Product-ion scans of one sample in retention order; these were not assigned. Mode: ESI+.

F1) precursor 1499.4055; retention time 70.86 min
1482.3895;9 | 1467.0743;25 | 1465.8789;32 | 576.1075;14 | 504.3376;15 | 503.3680;26 | 432.4833;8 | 431.1515;55 | 430.0658;100 | 429.1433;58 | 415.1547;6 | 385.0142;12 | 356.7427;9 | 355.9204;10 | 355.1567;40 | 342.0863;7 | 341.1705;30 | 327.8412;14 | 327.0194;16 | 326.0899;23 | 324.9360;10 | 309.0476;7

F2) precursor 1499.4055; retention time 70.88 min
1466.6964;5 | 1259.8949;6 | 921.8353;6 | 652.2950;12 | 577.2983;33 | 563.7164;5 | 504.3679;6 | 503.1878;40 | 493.2375;15 | 489.1906;5 | 430.2118;44 | 429.1917;100 | 415.2121;9 | 356.2239;37 | 355.0988;75 | 342.2183;15 | 341.0633;14 | 328.0253;7 | 327.0555;7 | 325.0741;26

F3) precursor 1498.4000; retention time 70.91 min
1480.7495;9 | 1464.8843;15 | 1242.3209;10 | 1020.7054;6 | 577.1417;11 | 503.1035;68 | 429.1226;100 | 415.1876;10 | 369.1942;16 | 355.0454;75 | 341.0242;35 | 326.9604;10

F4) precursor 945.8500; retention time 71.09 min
928.9310;100 | 927.6798;81 | 910.9000;14 | 910.0532;18 | 901.8026;15 | 901.0078;23 | 845.8364;14 | 743.7354;15 | 689.6907;26 | 663.7151;24 | 646.6036;36 | 644.4640;13 | 639.4764;15 | 631.7523;22 | 630.5294;11 | 624.7306;19 | 618.5688;22 | 617.6530;16 | 614.9649;14 | 604.5862;33 | 603.6034;25 | 578.3754;11

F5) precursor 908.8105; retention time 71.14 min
908.8163;100 | 651.6196;2 | 628.6125;6 | 627.6085;12 | 626.6042;24 | 625.6027;49 | 624.5936;8 | 623.6124;17 | 604.6128;2 | 603.6132;4

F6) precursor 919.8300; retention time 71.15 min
902.8835;71 | 901.8641;92 | 884.8196;25 | 663.6401;16 | 649.5920;15 | 646.6180;10 | 637.7399;16 | 635.6703;15 | 621.6560;15 | 620.6719;100 | 619.6582;63 | 618.5819;42 | 617.6886;11 | 615.5731;11 | 606.6942;29 | 605.6243;16 | 604.5890;24 | 603.5946;16 | 590.6968;17 | 589.5684;12 | 581.5401;24 | 563.5665;10

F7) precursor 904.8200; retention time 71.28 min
887.8491;74 | 887.1564;6 | 869.8398;12 | 631.6005;11 | 630.6022;8 | 607.5957;35 | 606.5804;33 | 605.5748;100 | 604.5789;82 | 603.5902;84 | 602.5941;53 | 601.5577;15 | 580.5976;5

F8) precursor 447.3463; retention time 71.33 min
307.1756;29 | 289.0712;100 | 148.9671;6 | 141.0584;66 | 99.0819;15

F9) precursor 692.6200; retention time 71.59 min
675.6727;68 | 674.6663;35 | 657.8356;7 | 629.6063;8 | 371.3658;60 | 370.3664;100 | 369.3414;38

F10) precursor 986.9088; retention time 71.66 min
986.9003;100 | 969.9114;10 | 968.9059;19 | 951.9546;4 | 950.8357;2 | 944.9722;3 | 942.1277;4 | 929.0161;2 | 926.8737;6 | 924.1106;2 | 730.7052;2 | 704.6973;8 | 702.6752;10 | 701.6523;3 | 682.6410;3 | 676.6904;2 | 607.5247;2 | 606.6495;4 | 605.9142;3 | 603.6165;2 | 579.4841;2 | 364.3519;3

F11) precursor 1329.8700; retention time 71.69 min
1314.7832;29 | 1312.4259;100 | 1311.6073;73 | 1295.5947;36 | 1294.3866;24 | 1283.3704;13 | 1270.6354;7 | 1249.2212;21 | 1248.5466;10 | 1164.1785;23 | 1013.0093;10 | 909.0500;13 | 811.7125;34 | 739.7386;9 | 686.8843;32 | 589.5201;15 | 584.6918;12 | 573.7052;11

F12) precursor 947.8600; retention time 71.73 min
930.6842;100 | 929.6499;47 | 912.9766;24 | 884.9108;23 | 695.7124;16 | 691.6797;31 | 663.6425;28 | 649.6805;22 | 648.6094;47 | 647.5803;33 | 646.6243;23 | 631.7388;25 | 625.6005;23 | 621.7468;24 | 620.7073;29 | 619.6495;46 | 618.6285;29 | 606.6760;29 | 605.7677;22 | 604.7358;54 | 603.6613;31 | 580.6017;22

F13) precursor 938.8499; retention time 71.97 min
922.0149;100 | 920.8312;90 | 893.2358;6 | 878.6086;11 | 681.6759;6 | 656.6566;11 | 655.7728;13 | 654.7642;33 | 653.6841;22 | 652.7046;6 | 641.8138;5 | 639.5708;7 | 637.5774;7 | 628.6125;6 | 627.7247;7 | 626.4684;6 | 623.6281;12 | 617.6903;7 | 608.8000;6 | 589.7388;16 | 565.6427;8 | 515.3599;6

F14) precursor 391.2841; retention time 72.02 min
373.2537;13 | 279.0813;99 | 261.0865;18 | 166.9420;23 | 148.9523;100 | 113.0773;35 | 71.0706;14

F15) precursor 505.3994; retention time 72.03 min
497.5810;5 | 496.8578;15 | 489.1833;7 | 488.3556;24 | 487.3984;100 | 469.7257;6 | 460.3156;19 | 449.4339;8 | 447.3317;18 | 445.3341;10 | 431.3014;10 | 429.3458;6 | 421.2713;5 | 417.2320;13 | 391.3787;5 | 371.2674;5 | 363.3614;8 | 343.0480;9 | 283.0666;12 | 282.0332;9 | 281.0042;10 | 235.2854;5

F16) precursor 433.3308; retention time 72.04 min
415.4138;14 | 322.9297;21 | 320.9175;34 | 307.1738;23 | 293.1475;24 | 289.1194;95 | 275.0853;100 | 211.0730;4 | 149.0101;21 | 141.0909;69 | 127.0857;63 | 99.1194;15 | 85.0910;32

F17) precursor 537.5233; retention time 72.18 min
520.9384;9 | 519.9695;100 | 505.2804;5 | 504.1116;28 | 297.2470;11 | 282.0380;10 | 281.1306;32 | 263.2583;7 | 225.2610;8 | 155.0630;6 | 140.9829;5

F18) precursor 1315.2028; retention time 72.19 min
1315.1925;11 | 1300.2720;38 | 1299.3452;100 | 1282.2058;16 | 1273.2996;35 | 1272.2838;29 | 1257.1069;44 | 1253.8369;10 | 1241.6166;13 | 1194.2168;23 | 1175.2371;9 | 1160.3173;16 | 1148.4651;19 | 1084.8993;11 | 1078.9581;14 | 1031.8405;20 | 985.4762;14 | 867.0197;25 | 792.5150;12 | 722.7363;9 | 689.6161;10 | 583.5914;17

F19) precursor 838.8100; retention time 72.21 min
822.7664;5 | 821.7448;57 | 820.6279;37 | 803.6639;5 | 791.6943;28 | 780.7998;29 | 779.7034;100 | 778.9086;20 | 761.5516;9 | 653.5953;34 | 579.6919;17 | 565.5659;85 | 564.6542;36 | 563.5458;10 | 552.6115;6 | 551.5995;43 | 539.5647;17 | 538.6510;18 | 537.6078;50 | 536.5123;6 | 184.0281;10

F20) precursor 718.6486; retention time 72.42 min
184.0731;100 | 100.1123;5 | 95.0855;4

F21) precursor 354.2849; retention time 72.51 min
337.2775;31 | 175.0891;74 | 103.0842;100

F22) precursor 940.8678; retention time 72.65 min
925.1591;5 | 923.9795;40 | 922.9187;100 | 904.9037;14 | 895.0511;5 | 883.0736;9 | 880.8339;7 | 878.9374;4 | 841.2419;5 | 800.9025;4 | 685.7900;4 | 684.7316;6 | 656.7767;8 | 641.6633;4 | 628.6775;6 | 600.3655;7 | 591.7157;5

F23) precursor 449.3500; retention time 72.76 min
433.1361;7 | 432.3687;10 | 431.3636;66 | 413.3627;7 | 403.4257;5 | 391.4700;5 | 389.3613;11 | 309.1884;35 | 308.1703;27 | 307.3208;9 | 291.1415;94 | 290.1499;100 | 289.1399;43 | 148.9836;7 | 143.0895;20 | 142.0651;58 | 141.0476;88 | 100.1321;11 | 99.1037;18 | 86.1061;9

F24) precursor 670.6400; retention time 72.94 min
653.5720;78 | 652.4628;100 | 638.3415;10 | 636.7095;9 | 635.5561;19 | 634.6338;12 | 612.6111;14 | 611.4718;10 | 610.5674;12 | 607.5139;35 | 594.3861;9 | 589.5419;12 | 571.4716;11 | 553.4801;12 | 482.4790;11 | 481.3871;10 | 424.3692;10 | 414.4106;10 | 397.3846;13 | 371.4466;15 | 370.3955;28 | 369.4215;10

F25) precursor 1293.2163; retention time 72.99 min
1276.3043;40 | 1275.4136;100 | 1260.4039;11 | 1249.7928;10 | 1240.6846;9 | 1233.3158;22 | 1215.4045;13 | 1205.4377;9 | 1187.4216;11 | 1161.4160;12 | 1123.9888;12 | 1098.1729;12 | 1082.0776;27 | 1063.8274;9 | 1056.9056;10 | 1045.1519;9 | 1041.8477;42 | 1039.9552;19 | 899.6794;11 | 789.6125;11 | 743.9714;11 | 536.1267;9

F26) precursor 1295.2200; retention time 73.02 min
1278.7948;12 | 1278.0222;35 | 1277.1302;72 | 1267.3561;9 | 1259.5116;17 | 1241.4886;14 | 1239.0947;15 | 1235.2729;25 | 1233.4738;9 | 1232.2388;24 | 1216.3268;10 | 1146.2145;9 | 1127.1904;10 | 1113.0366;12 | 1098.9659;11 | 1083.8314;12 | 1044.1477;8 | 1042.8463;100 | 1042.0486;32 | 1040.7960;11 | 1021.9983;10 | 808.5891;8

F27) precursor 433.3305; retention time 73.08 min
416.3108;5 | 415.3405;14 | 322.9948;22 | 320.8509;28 | 307.1489;23 | 293.1548;25 | 289.0541;100 | 275.0870;79 | 148.9350;14 | 141.0719;61 | 127.0843;59 | 99.0874;13

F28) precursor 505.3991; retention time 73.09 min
496.9792;11 | 489.1904;8 | 488.3403;25 | 487.4916;100 | 486.5831;8 | 469.5270;11 | 463.3460;7 | 460.3949;18 | 459.4954;4 | 448.4235;4 | 447.3494;16 | 446.3775;8 | 445.4467;15 | 431.4085;4 | 429.2795;5 | 417.0302;7 | 411.2959;4 | 406.4292;4 | 283.1024;12 | 281.1380;6 | 195.1035;5 | 165.1848;4

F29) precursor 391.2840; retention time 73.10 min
373.3123;11 | 279.1237;100 | 260.9877;20 | 166.9770;19 | 148.9313;83 | 113.0584;34 | 71.0993;13

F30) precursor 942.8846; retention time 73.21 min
925.9336;26 | 924.9532;100 | 908.0421;7 | 907.0007;15 | 896.9784;8 | 884.6317;8 | 883.0017;14 | 882.1964;6 | 842.9891;6 | 812.3363;4 | 686.6998;8 | 614.8417;7

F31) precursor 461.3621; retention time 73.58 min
443.3744;19 | 405.1979;5 | 321.1367;28 | 307.1044;35 | 303.0319;79 | 289.0553;100 | 155.0293;48 | 148.9941;6 | 141.0670;64 | 113.0413;6 | 99.0734;31 | 85.1145;26 | 83.0575;6

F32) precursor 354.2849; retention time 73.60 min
337.2567;30 | 336.3843;6 | 175.0638;70 | 103.0393;100

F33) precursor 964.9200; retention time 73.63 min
948.0398;31 | 946.8690;22 | 693.7026;8 | 692.7490;8 | 691.6829;100 | 690.6595;75 | 689.7769;14 | 666.5598;5 | 665.6938;80 | 664.6914;72 | 663.6788;44 | 662.6842;19 | 661.7772;5 | 634.6752;4 | 607.6405;13 | 606.6012;11 | 580.5674;4 | 579.5443;57 | 578.5559;82 | 577.6145;26 | 550.6133;6

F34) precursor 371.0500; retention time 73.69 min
329.0075;7 | 310.9968;8 | 268.9498;9 | 195.0359;100 | 116.9681;20

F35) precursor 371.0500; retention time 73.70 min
355.0696;44 | 354.1787;7 | 353.1734;40 | 352.3856;12 | 329.0035;100 | 325.3256;6 | 311.0532;10 | 294.9992;12 | 288.2855;6 | 259.1162;66 | 258.2831;8 | 244.2274;8 | 241.1260;29 | 234.2542;8 | 203.0705;7 | 195.0075;20 | 189.0896;6 | 161.1809;5 | 147.0800;20 | 135.0881;6 | 128.9821;22 | 106.1192;5

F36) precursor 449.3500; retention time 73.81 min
433.1237;5 | 432.3277;6 | 431.4691;58 | 430.8495;12 | 403.4365;5 | 391.4239;7 | 389.3647;11 | 309.2102;35 | 308.1861;28 | 307.2868;8 | 291.1911;99 | 290.1755;100 | 289.0647;33 | 151.1489;4 | 149.0127;6 | 143.1445;16 | 142.1176;59 | 141.1006;80 | 99.0879;21

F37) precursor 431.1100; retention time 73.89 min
414.2517;6 | 413.2843;24 | 412.4388;7 | 371.2665;7 | 343.0409;19 | 341.0170;4 | 320.9587;100 | 319.9250;5 | 318.8947;52 | 237.0706;86 | 210.9064;6 | 208.9364;12

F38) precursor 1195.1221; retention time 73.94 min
1179.2134;100 | 1178.3406;49 | 1177.3484;15 | 1160.5618;5 | 1136.2389;5 | 1135.3395;4 | 1097.2579;5 | 954.8444;4 | 750.9351;5 | 681.7369;4 | 544.4800;4 | 521.6226;6 | 341.4051;4

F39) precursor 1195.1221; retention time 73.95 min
1178.2015;100 | 1177.4957;21 | 1176.4794;9 | 1134.3168;4 | 1021.9138;6 | 885.8794;4 | 749.8651;5 | 477.5048;5 | 395.4337;6

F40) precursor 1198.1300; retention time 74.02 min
1181.8868;10 | 1181.2601;100 | 1180.3915;80 | 1179.4386;26 | 1162.0216;21 | 1156.3212;6 | 1153.8521;8 | 1141.9296;15 | 1138.0687;16 | 1137.2520;8 | 1123.8738;13 | 1107.3728;11 | 1025.0985;15 | 1008.3090;7 | 957.0935;7 | 906.7198;6 | 893.9406;8 | 839.1925;6 | 828.8634;12 | 442.4651;8 | 416.5121;7 | 387.3849;11

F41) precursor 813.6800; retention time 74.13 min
796.6689;6 | 795.7069;64 | 628.5653;10 | 183.9802;100

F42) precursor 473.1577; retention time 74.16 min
417.2181;6 | 361.1563;4 | 237.0827;38 | 195.0358;100 | 116.9680;18

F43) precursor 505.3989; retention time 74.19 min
497.2050;7 | 488.4152;17 | 487.4684;100 | 486.5215;4 | 469.4749;13 | 463.5087;5 | 460.3737;5 | 459.5631;6 | 447.5209;4 | 445.3936;15 | 431.3576;4 | 417.1590;5 | 375.3830;6 | 283.2474;4 | 165.1124;4

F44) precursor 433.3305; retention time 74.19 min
416.3179;5 | 415.3583;18 | 322.9356;20 | 320.8839;31 | 318.8778;4 | 307.1568;24 | 293.1177;25 | 289.0922;89 | 275.1080;100 | 148.9714;23 | 141.0351;68 | 127.0430;65 | 99.1134;15 | 85.0918;34

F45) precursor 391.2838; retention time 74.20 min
373.2711;14 | 279.0968;94 | 261.0269;25 | 166.9460;20 | 148.9408;100 | 113.0649;34 | 71.0961;13

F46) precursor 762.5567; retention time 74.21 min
551.3279;11 | 495.2654;21 | 184.0731;100 | 124.9998;6 | 100.1122;86

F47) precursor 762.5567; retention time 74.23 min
745.9698;8 | 744.9381;14 | 663.4607;100 | 607.4493;10 | 183.9906;20

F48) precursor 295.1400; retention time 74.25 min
278.1770;9 | 277.2221;100 | 259.2822;15 | 253.1752;7 | 237.1129;40 | 235.1216;12 | 225.1799;4 | 221.2027;7 | 207.1377;5 | 181.2344;5 | 179.2064;6 | 177.1535;5 | 157.0508;5 | 149.1145;10 | 137.0408;8 | 135.1091;4 | 123.0541;10

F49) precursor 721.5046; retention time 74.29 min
658.1126;5 | 518.4382;4 | 490.0259;6 | 479.9063;5 | 400.4309;5 | 394.1607;6 | 303.2635;6 | 288.0731;5 | 269.7290;4 | 245.8998;5 | 216.9934;6 | 190.9856;5 | 186.1163;6 | 185.0770;17 | 184.0730;100 | 129.9936;6 | 100.1123;18

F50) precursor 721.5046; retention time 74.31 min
704.8513;40 | 703.7086;100 | 703.0975;17 | 686.7782;8 | 685.6250;13 | 676.6757;8 | 665.4969;13 | 663.7603;6 | 663.0695;9 | 661.4536;34 | 647.6351;6 | 645.1267;11 | 633.6823;9 | 609.5784;6 | 595.3389;9 | 591.4713;12 | 573.4949;8 | 533.3956;5 | 517.4731;9 | 423.2354;6 | 329.2916;6 | 184.1387;15

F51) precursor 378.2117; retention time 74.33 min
361.2730;47 | 360.2734;100 | 343.1999;12 | 336.1346;9 | 333.2525;10 | 320.2604;8 | 319.2783;7 | 318.0214;16 | 315.1321;16 | 279.1978;7 | 248.1799;12 | 155.0642;7 | 141.0911;6 | 137.1694;7 | 123.0861;15 | 115.1007;14 | 113.0579;14 | 111.1311;6 | 101.1027;6 | 100.1366;16 | 99.0632;13 | 97.1202;13

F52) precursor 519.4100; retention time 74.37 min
503.1840;11 | 502.4105;23 | 501.4988;100 | 500.5157;13 | 484.4334;4 | 483.4959;16 | 477.5089;5 | 474.4865;11 | 473.5189;10 | 461.5122;9 | 460.8226;5 | 459.4724;16 | 447.3162;7 | 445.4471;4 | 420.3987;10 | 389.3225;5 | 280.9989;5 | 255.1478;4 | 253.2077;5 | 179.1503;4 | 151.0782;6 | 139.0575;5

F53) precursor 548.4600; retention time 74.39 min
531.3965;61 | 530.5438;100 | 529.8156;25 | 513.4048;11 | 512.3461;22 | 503.3376;8 | 502.5935;8 | 493.2794;13 | 490.2464;22 | 488.5490;10 | 485.2362;9 | 475.4543;18 | 474.4334;9 | 472.3160;7 | 467.3365;7 | 449.4233;43 | 418.3025;15 | 417.1521;10 | 348.3137;7 | 306.1652;10 | 305.1987;12 | 278.1735;7

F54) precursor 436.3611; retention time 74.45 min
419.3681;9 | 418.3674;27 | 391.3105;100 | 376.2728;5 | 324.9353;5 | 100.0582;72

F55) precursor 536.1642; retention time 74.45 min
417.8575;5 | 415.0369;49 | 359.0286;16 | 344.9765;23 | 341.0178;12 | 326.9657;7 | 299.0620;100 | 281.0513;84 | 239.0944;7 | 223.0634;10 | 221.0843;13 | 167.0554;12 | 149.0449;62 | 147.0655;5 | 100.1122;13

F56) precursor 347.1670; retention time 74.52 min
330.1777;29 | 329.1603;100 | 319.3050;5 | 311.2852;15 | 305.0754;29 | 302.2495;9 | 301.1703;7 | 291.2707;6 | 289.1245;5 | 287.2507;17 | 283.1920;6 | 277.2070;8 | 273.1054;5 | 237.0916;25 | 207.1024;5 | 206.0690;5 | 205.1952;8 | 193.1437;5 | 179.1668;5 | 137.0320;5 | 123.0639;7 | 111.0352;5

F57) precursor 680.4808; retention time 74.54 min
663.5473;20 | 662.5577;100 | 661.9553;5 | 645.6894;8 | 635.5049;4 | 624.5315;29 | 623.5883;5 | 620.5057;5 | 617.5853;6 | 606.4726;8

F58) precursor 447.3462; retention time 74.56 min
307.1432;32 | 289.0935;100 | 288.0344;4 | 148.9734;6 | 141.0829;63 | 99.0937;15 | 85.0747;17

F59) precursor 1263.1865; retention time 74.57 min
1248.2853;100 | 1247.5293;24 | 1219.1434;5 | 1190.4819;5 | 1124.1533;6 | 1092.0841;8 | 1022.9728;4 | 1010.0967;4 | 957.9857;4 | 955.9800;5 | 886.9274;6 | 825.6534;7 | 817.7109;4 | 789.9210;4 | 696.9043;5 | 684.9367;5 | 628.8920;4 | 622.5195;5 | 620.7266;6 | 600.7147;4 | 435.3884;4 | 271.3007;6

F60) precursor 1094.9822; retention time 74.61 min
1078.0933;23 | 1077.1523;100 | 1076.1910;28 | 1059.4377;5 | 1051.9390;5 | 1050.2252;9 | 1049.1963;6 | 1047.0421;5 | 1039.1305;7 | 1034.7063;4 | 1032.1306;4 | 1014.5161;5 | 1007.2825;6 | 927.0563;5 | 805.7623;4 | 797.7598;5 | 775.2013;5 | 773.8389;15 | 537.4806;4

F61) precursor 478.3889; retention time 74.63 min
461.2724;12 | 460.4063;29 | 433.3280;100 | 418.4144;5

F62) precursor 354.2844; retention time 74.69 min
337.2491;30 | 336.3740;7 | 175.0572;70 | 103.0415;100

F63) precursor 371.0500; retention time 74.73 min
355.0546;40 | 354.3194;7 | 353.1741;49 | 352.2382;12 | 328.9778;100 | 325.3097;5 | 311.0332;11 | 294.9380;13 | 259.1497;59 | 244.2069;5 | 241.0725;20 | 237.1233;5 | 203.0365;6 | 194.9271;25 | 160.9844;4 | 147.0493;16 | 129.0142;19

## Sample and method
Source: Mus musculus
Instrument: LTQ Orbitrap Velos
Preparation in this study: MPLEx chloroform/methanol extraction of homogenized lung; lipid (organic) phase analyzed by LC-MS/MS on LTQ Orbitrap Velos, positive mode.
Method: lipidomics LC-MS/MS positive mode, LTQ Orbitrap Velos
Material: lung
Time: 4 days
Data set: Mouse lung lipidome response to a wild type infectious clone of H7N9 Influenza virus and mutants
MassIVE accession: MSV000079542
